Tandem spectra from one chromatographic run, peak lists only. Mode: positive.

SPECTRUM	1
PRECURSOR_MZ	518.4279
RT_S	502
Mass  Abund
183.935  47
185.011  2
391.991  1
456.996  3
500.147  100
500.778  1
501.168  28
502.070  3

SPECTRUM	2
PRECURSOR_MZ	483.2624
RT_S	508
Mass  Abund
168.929  5
173.022  3
203.897  3
210.960  4
270.053  3
281.018  9
294.928  7
299.990  4
300.928  5
314.897  3
346.980  9
349.084  6
363.865  8
364.866  6
371.072  6
371.867  3
372.956  4
373.212  5
391.115  6
395.147  3
404.271  3
417.334  4
423.053  3
423.897  3
424.244  3
429.084  4
434.994  5
447.084  22
447.235  5
448.072  10
463.101  8
464.164  7
465.081  100
466.096  32
466.960  10
467.170  3

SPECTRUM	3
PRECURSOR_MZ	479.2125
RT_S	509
Mass  Abund
144.958  5
196.897  4
198.865  8
291.053  7
294.117  9
319.053  3
320.959  4
321.828  5
323.115  4
338.741  6
359.054  9
370.994  100
371.960  24
372.066  10
373.084  10
374.928  5
388.975  23
390.054  10
392.116  5
397.086  5
406.986  7
407.245  12
417.085  7
418.959  4
424.212  7
425.083  5
428.147  5
431.928  4
435.061  5
442.984  8
444.106  4
445.210  12
453.116  5
459.094  21
460.039  4
461.145  16

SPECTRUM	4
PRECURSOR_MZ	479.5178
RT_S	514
Mass  Abund
170.834  11
213.991  25
229.055  22
259.021  11
268.897  12
275.894  11
285.030  52
287.147  14
288.866  13
294.991  22
296.959  14
328.927  17
338.991  14
355.305  18
366.866  16
370.974  99
376.148  46
389.116  37
408.116  35
416.961  41
424.960  34
425.991  36
427.283  21
434.867  72
436.770  11
442.743  39
443.979  34
449.033  38
449.930  13
450.974  100
460.065  28
460.966  18
461.178  20
462.177  11
462.970  33
471.960  12

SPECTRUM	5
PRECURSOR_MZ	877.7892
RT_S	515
Mass  Abund
294.988  46
343.022  33
378.076  37
413.991  39
415.959  37
436.903  60
462.961  44
465.117  45
496.926  39
576.929  35
597.397  33
599.294  39
599.897  31
633.397  40
738.040  32
756.523  38
758.397  39
775.535  52
791.453  40
792.803  31
796.518  45
800.345  51
812.385  38
817.209  48
842.172  52
843.343  43
848.168  33
858.054  72
858.329  100
858.867  47
859.221  33
859.486  53
860.090  33
860.299  47
860.558  56
861.326  56

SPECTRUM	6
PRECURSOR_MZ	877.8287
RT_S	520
Mass  Abund
384.053  40
434.838  28
437.004  88
464.740  34
469.182  28
526.085  28
541.147  37
546.144  62
574.366  29
605.366  28
616.710  43
634.141  55
638.119  31
683.121  34
696.209  28
702.283  47
725.693  54
748.985  46
759.236  32
760.150  45
774.089  36
794.192  50
796.402  100
804.299  30
818.165  35
830.996  30
831.456  46
841.558  46
846.379  31
847.686  30
854.116  74
858.391  80
859.233  91
860.310  59
860.785  34
861.271  45

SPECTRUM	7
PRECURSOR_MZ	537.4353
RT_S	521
Mass  Abund
187.928  5
249.022  9
268.162  9
296.178  9
301.928  6
323.897  6
331.022  7
333.960  7
345.147  6
371.000  11
373.897  16
374.993  23
391.017  9
392.017  8
408.742  10
410.097  7
410.864  6
411.933  33
427.134  100
428.078  24
428.441  8
456.934  9
465.149  10
474.876  6
479.084  8
481.959  11
492.055  9
499.900  8
500.096  5
501.095  7
502.135  22
509.497  7
518.059  27
519.109  98
520.015  6
520.343  14

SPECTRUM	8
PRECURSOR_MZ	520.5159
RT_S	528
Mass  Abund
183.950  100
184.949  6
502.143  76
503.154  13
503.356  3
504.183  1

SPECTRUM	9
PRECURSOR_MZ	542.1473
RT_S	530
Mass  Abund
168.866  3
171.991  8
181.022  8
195.067  8
196.928  4
213.006  10
220.084  6
265.053  5
289.959  5
299.804  4
328.209  7
333.084  3
353.928  4
356.711  4
358.023  4
372.053  4
401.021  3
405.215  4
414.147  5
445.304  3
477.084  7
477.464  4
482.022  3
483.037  100
484.068  21
487.145  7
489.095  5
500.045  4
506.066  8
512.147  4
522.087  11
523.035  9
523.214  3
523.456  8
524.211  22
525.163  12

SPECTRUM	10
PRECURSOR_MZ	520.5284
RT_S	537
Mass  Abund
183.935  34
184.961  2
242.897  1
310.803  1
437.121  1
439.150  3
475.303  1
476.053  1
500.991  1
502.170  100
503.130  33
504.197  5

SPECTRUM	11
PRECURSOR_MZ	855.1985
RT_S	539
Mass  Abund
313.053  8
373.147  8
394.053  6
399.024  6
407.022  7
438.084  7
485.866  6
542.032  9
565.057  10
568.272  14
585.084  6
587.759  6
589.314  6
590.197  6
612.502  14
655.316  63
656.240  39
657.198  8
725.272  7
749.303  6
772.648  6
773.406  10
778.272  9
793.213  6
814.710  6
817.483  8
818.366  6
819.472  10
835.157  7
835.425  9
836.030  14
836.468  20
837.458  13
838.207  8
839.258  8
853.537  100

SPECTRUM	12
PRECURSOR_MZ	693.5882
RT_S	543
Mass  Abund
257.021  4
258.886  6
294.897  6
296.741  5
317.978  8
332.005  4
396.266  9
413.968  17
448.988  46
450.039  14
455.148  4
466.210  5
466.962  4
467.180  9
467.995  4
493.077  100
494.021  19
495.053  4
507.053  4
518.093  7
551.491  4
565.119  8
594.147  6
595.270  6
596.115  4
610.021  7
629.334  5
632.155  4
649.322  6
657.128  8
674.053  5
674.268  9
675.328  27
675.867  7
676.464  10
677.080  7

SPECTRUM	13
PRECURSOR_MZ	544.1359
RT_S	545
Mass  Abund
200.928  8
208.834  8
216.991  11
234.959  10
241.147  9
251.093  6
255.084  6
262.946  11
266.079  10
268.968  9
269.215  19
277.115  9
286.053  10
287.857  7
292.991  7
333.898  12
344.178  7
348.937  7
366.132  10
366.959  11
368.178  7
375.153  18
391.061  17
393.125  100
394.058  29
409.993  8
411.047  39
421.778  11
443.709  6
460.928  6
483.091  9
483.305  7
497.978  17
499.066  6
526.123  38
527.074  6

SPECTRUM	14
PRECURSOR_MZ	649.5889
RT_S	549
Mass  Abund
212.960  1
223.897  1
260.960  2
300.923  1
344.979  2
360.980  4
404.972  10
409.015  1
422.989  3
446.991  2
448.991  100
450.027  21
450.974  3
518.196  1
543.140  2
576.178  1
589.174  2
605.346  2
613.216  2
614.367  2
630.285  4
631.304  4
647.614  1

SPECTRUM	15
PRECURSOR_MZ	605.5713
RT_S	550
Mass  Abund
212.924  1
240.865  1
279.803  1
297.211  1
313.024  2
316.976  3
361.001  5
377.121  1
379.013  6
404.988  100
405.973  20
407.014  4
423.040  1
490.987  1
517.208  1
551.963  1
561.222  2
569.241  3
570.277  1
586.167  2
587.282  4
588.317  4
589.130  2

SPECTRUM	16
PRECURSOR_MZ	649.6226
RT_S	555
Mass  Abund
319.074  1
361.032  2
377.124  1
378.047  1
404.958  7
405.151  2
406.058  2
422.988  2
424.045  1
448.112  1
448.998  100
450.011  20
451.102  3
561.193  5
562.246  1
590.085  2
630.184  1
631.195  2
632.079  1
632.287  3

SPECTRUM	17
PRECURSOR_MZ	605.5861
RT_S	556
Mass  Abund
213.076  1
352.022  1
361.009  9
377.166  2
378.978  5
405.000  100
405.989  22
407.033  2
422.954  2
447.012  1
517.150  3
559.266  1
561.147  2
584.400  1
586.150  3
586.315  2
587.179  1

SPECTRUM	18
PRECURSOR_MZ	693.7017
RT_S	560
Mass  Abund
333.039  1
405.004  4
449.041  9
450.016  2
467.129  2
493.086  100
494.082  20
495.072  2
605.356  8
606.397  2
649.306  3
674.346  1
675.287  3
676.307  2

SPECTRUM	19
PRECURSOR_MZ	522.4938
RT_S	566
Mass  Abund
183.964  100
184.938  3
503.105  1
503.281  1
504.205  88
505.193  29
506.194  3

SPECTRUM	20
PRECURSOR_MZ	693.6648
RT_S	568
Mass  Abund
283.021  7
333.053  7
361.803  7
406.086  6
413.742  11
446.241  7
448.959  9
493.063  100
494.079  27
505.195  8
535.867  13
536.961  7
549.116  7
553.335  7
559.178  8
565.272  9
607.330  8
610.129  7
619.081  7
634.251  7
638.069  8
648.586  16
649.355  26
654.897  7
657.168  8
658.289  11
659.209  12
673.966  14
674.217  12
675.122  8
675.320  25
676.132  24
676.347  8
677.162  10
677.391  14
677.747  7

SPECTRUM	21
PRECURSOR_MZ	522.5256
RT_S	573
Mass  Abund
171.928  2
183.964  42
184.897  4
224.928  3
280.834  1
326.053  1
329.116  2
339.084  1
350.709  2
354.991  6
447.209  3
474.929  2
476.991  1
487.178  3
503.150  1
504.178  100
505.106  11
505.295  10
506.272  3
507.022  3

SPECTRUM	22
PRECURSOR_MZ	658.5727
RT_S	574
Mass  Abund
271.084  19
278.897  24
298.291  100
333.982  47
334.970  30
337.022  21
360.132  24
375.152  32
378.738  29
390.897  28
392.272  19
399.455  21
405.930  49
416.960  20
419.961  20
433.047  29
438.199  22
559.013  30
576.055  22
578.152  32
580.171  21
593.888  31
596.116  43
598.025  20
601.210  21
614.022  21
616.075  26
622.414  27
623.451  35
629.149  23
639.183  31
639.394  36
640.280  53
641.211  49
642.087  20
642.376  40

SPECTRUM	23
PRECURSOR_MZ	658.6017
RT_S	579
Mass  Abund
210.022  20
217.803  17
242.927  14
249.012  22
291.022  24
296.053  16
299.866  26
320.897  15
368.428  19
376.935  21
394.116  16
394.865  14
447.131  28
459.116  18
467.053  14
477.335  32
483.095  14
499.116  19
517.303  26
593.772  15
597.928  23
613.084  14
621.134  15
622.366  36
622.567  22
623.404  34
624.361  19
638.272  14
639.114  22
639.375  29
640.031  14
640.326  26
640.549  19
641.326  100
642.164  44
656.148  18

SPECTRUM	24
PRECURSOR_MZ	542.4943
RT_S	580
Mass  Abund
163.053  16
185.115  21
199.022  21
213.866  27
219.990  13
220.906  15
223.116  44
237.897  14
239.133  26
243.990  13
246.928  32
267.036  45
267.991  30
276.960  17
285.019  68
286.021  28
287.013  15
317.053  13
364.990  15
366.990  27
380.992  13
384.053  16
391.169  27
409.141  100
417.975  75
438.046  37
453.178  12
482.959  16
485.106  71
496.960  16
499.147  22
524.053  16
524.250  19
525.119  47
526.196  30
527.179  22

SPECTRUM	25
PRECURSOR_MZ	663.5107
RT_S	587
Mass  Abund
270.209  22
326.959  20
333.022  34
337.133  23
350.892  37
355.741  20
369.194  19
391.009  22
413.803  35
419.053  28
434.954  49
462.022  20
462.709  28
463.090  66
464.022  24
468.241  23
483.241  22
523.394  22
543.285  32
544.240  19
550.833  37
551.228  39
552.990  25
582.674  24
584.306  30
585.022  19
589.212  20
593.022  21
607.253  85
608.138  20
640.905  27
644.272  84
645.294  100
646.220  43
647.141  21
647.374  25

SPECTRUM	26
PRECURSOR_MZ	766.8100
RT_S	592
Mass  Abund
220.811  2
246.961  2
252.975  2
278.997  2
291.062  15
296.986  2
299.012  4
304.925  2
334.996  9
340.834  2
343.000  2
351.045  3
355.001  2
441.038  4
468.244  2
468.808  2
485.088  4
513.200  3
529.182  4
530.174  2
573.254  2
617.900  2
624.277  2
661.264  4
667.526  2
683.131  3
685.148  5
704.438  2
705.439  5
706.360  3
731.465  4
747.459  3
748.478  3
749.358  100
750.329  41
751.308  3

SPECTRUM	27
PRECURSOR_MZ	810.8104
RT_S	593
Mass  Abund
291.080  14
292.127  4
298.895  4
317.959  5
335.027  7
371.089  6
394.962  6
402.772  7
441.082  5
499.022  4
561.147  5
609.446  8
690.195  4
699.115  4
700.270  4
709.122  5
711.375  6
713.212  4
727.370  4
728.988  6
729.465  15
730.442  5
731.336  6
731.934  10
732.356  6
750.458  4
758.306  5
762.199  6
765.355  7
791.502  19
793.046  23
793.387  100
794.155  8
794.383  23
794.582  6
795.497  11

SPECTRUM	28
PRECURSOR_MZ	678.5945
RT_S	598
Mass  Abund
247.184  4
254.917  4
278.981  3
291.068  15
292.168  3
300.993  2
309.039  2
334.970  16
336.124  3
352.911  2
361.035  2
370.991  2
432.961  2
469.158  2
485.164  3
503.053  2
530.118  2
534.972  3
535.183  3
536.135  2
536.960  2
573.212  4
594.810  3
597.201  3
617.204  7
618.259  5
631.248  3
641.327  10
644.304  2
658.491  3
659.342  3
660.334  7
661.319  100
662.300  32
663.245  3
663.445  2

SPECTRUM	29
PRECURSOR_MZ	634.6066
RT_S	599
Mass  Abund
177.046  2
208.951  2
219.022  3
220.925  6
226.961  2
234.996  2
254.247  2
254.995  1
264.996  2
265.866  2
291.106  12
292.015  2
298.949  3
322.874  2
328.696  1
335.039  7
441.118  2
447.073  2
470.959  2
485.117  2
491.116  8
519.178  2
528.928  2
529.202  3
529.344  1
554.146  2
573.200  6
573.354  2
586.814  1
588.116  1
615.223  2
616.273  6
617.234  100
617.862  3
618.244  26
619.227  4

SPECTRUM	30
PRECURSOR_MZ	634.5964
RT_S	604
Mass  Abund
223.952  7
254.993  7
291.026  18
308.971  6
314.115  6
335.006  12
377.304  5
404.991  5
437.959  8
451.000  5
456.897  6
478.584  5
490.935  7
493.178  6
496.179  6
498.303  5
508.249  5
510.694  5
512.054  6
529.278  7
530.084  6
552.463  7
554.062  7
569.303  8
572.272  5
575.242  9
579.342  6
597.257  6
615.092  6
615.293  13
615.943  14
616.370  10
617.210  100
617.390  22
618.202  35
618.350  7

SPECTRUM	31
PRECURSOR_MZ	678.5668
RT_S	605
Mass  Abund
199.897  4
242.894  5
259.303  5
267.082  4
291.073  7
298.997  7
309.084  5
318.971  3
343.122  4
352.977  9
378.981  4
379.182  4
438.835  4
439.194  4
468.930  4
534.035  4
579.647  7
580.087  4
595.004  4
604.317  4
605.250  3
605.991  5
617.215  4
618.167  6
634.623  8
635.121  4
641.244  13
644.471  13
645.026  9
653.647  5
659.027  9
659.370  21
660.281  7
660.711  7
661.303  100
662.348  13

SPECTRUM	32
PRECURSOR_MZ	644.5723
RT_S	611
Mass  Abund
229.865  16
236.098  15
248.843  84
328.960  14
336.022  13
339.735  14
353.072  13
357.079  19
377.367  14
425.145  20
429.147  14
444.989  21
451.211  22
458.841  17
459.047  65
460.044  32
469.085  16
526.137  12
550.178  21
553.148  17
555.109  36
566.836  13
583.141  14
590.099  25
597.242  36
598.174  13
606.996  23
608.324  36
610.680  15
615.233  13
621.804  20
622.186  22
625.411  95
626.309  71
626.936  29
627.318  100

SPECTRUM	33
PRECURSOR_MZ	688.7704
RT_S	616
Mass  Abund
220.974  3
222.949  1
256.739  3
257.010  6
264.997  4
267.039  1
282.969  2
300.172  1
301.030  11
308.922  4
344.984  1
352.987  4
396.844  1
397.064  2
398.974  2
407.190  2
408.065  1
414.950  2
417.241  1
442.018  1
451.162  2
459.017  3
495.197  2
503.078  8
504.077  2
539.057  1
539.286  1
583.266  4
584.226  1
627.359  4
628.355  1
668.413  2
670.413  2
671.358  100
672.334  22
673.258  2

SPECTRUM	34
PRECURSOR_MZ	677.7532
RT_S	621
Mass  Abund
213.033  2
215.834  1
360.989  2
405.002  6
423.140  2
449.015  100
450.043  17
467.002  1
542.022  1
589.108  2
590.216  2
594.992  2
598.296  1
633.305  3
658.175  2
658.561  1
661.304  1

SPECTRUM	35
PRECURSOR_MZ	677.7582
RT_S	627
Mass  Abund
257.061  1
272.971  1
317.053  1
377.058  1
404.970  10
406.022  1
422.937  2
449.030  100
450.006  20
451.026  4
589.263  3
633.446  1
653.772  1
658.325  2
675.420  1

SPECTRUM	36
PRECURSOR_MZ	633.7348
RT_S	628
Mass  Abund
257.006  1
316.965  1
361.019  7
362.027  1
378.952  4
404.991  100
405.993  18
407.050  2
545.291  3
589.343  1
613.267  2
614.265  2
616.362  1

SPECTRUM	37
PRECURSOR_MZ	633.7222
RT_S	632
Mass  Abund
316.927  2
360.973  6
362.026  1
362.946  1
379.010  4
379.946  2
404.992  100
405.978  14
545.266  4
589.338  1
596.209  1
615.191  2

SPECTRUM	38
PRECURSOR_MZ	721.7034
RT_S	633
Mass  Abund
305.011  1
371.053  1
405.014  2
409.203  1
449.023  7
449.983  3
467.046  4
476.897  1
493.093  100
494.084  25
495.111  4
547.069  1
565.147  1
575.161  7
576.239  5
633.275  4
633.495  2
634.300  4
677.238  2
703.410  1
704.494  2
705.351  1
719.371  34

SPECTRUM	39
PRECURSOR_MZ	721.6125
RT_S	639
Mass  Abund
338.116  2
340.995  3
401.959  5
405.071  3
449.025  9
459.071  3
467.114  10
493.107  100
494.080  34
548.137  3
552.967  3
575.167  6
576.203  10
604.261  3
604.526  2
612.258  5
633.232  5
634.271  7
635.304  3
638.358  9
639.142  3
639.463  2
639.930  3
640.232  4
640.505  5
641.142  3
661.199  4
677.511  3
684.370  3
685.368  7
702.285  3
703.432  6
704.156  3
705.229  3
719.392  58
719.605  5

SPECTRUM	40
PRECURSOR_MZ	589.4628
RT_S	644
Mass  Abund
177.924  10
332.835  12
336.087  9
360.989  100
362.050  20
378.023  10
399.162  13
401.084  19
406.803  12
415.179  10
416.961  11
417.960  13
438.115  9
443.208  30
443.812  13
444.054  66
460.959  6
464.804  12
468.990  6
472.104  11
506.036  14
507.057  13
508.089  15
531.179  9
536.397  6
544.189  10
547.147  11
552.007  8
553.147  11
553.403  10
569.394  6
570.186  16
571.172  14
572.362  8
574.061  12
587.273  79

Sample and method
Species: Fungi
Mass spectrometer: amaZon X
Preparation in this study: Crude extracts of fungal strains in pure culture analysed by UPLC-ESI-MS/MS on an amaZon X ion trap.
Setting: root endosphere isolate
Method: UPLC-ESI-MS/MS, amaZon X
Material: crude extract of pure fungal culture
Study: Metabolomics-based chemotaxonomy of root endophytic fungi - UPLC-ESI-MS/MS dataset
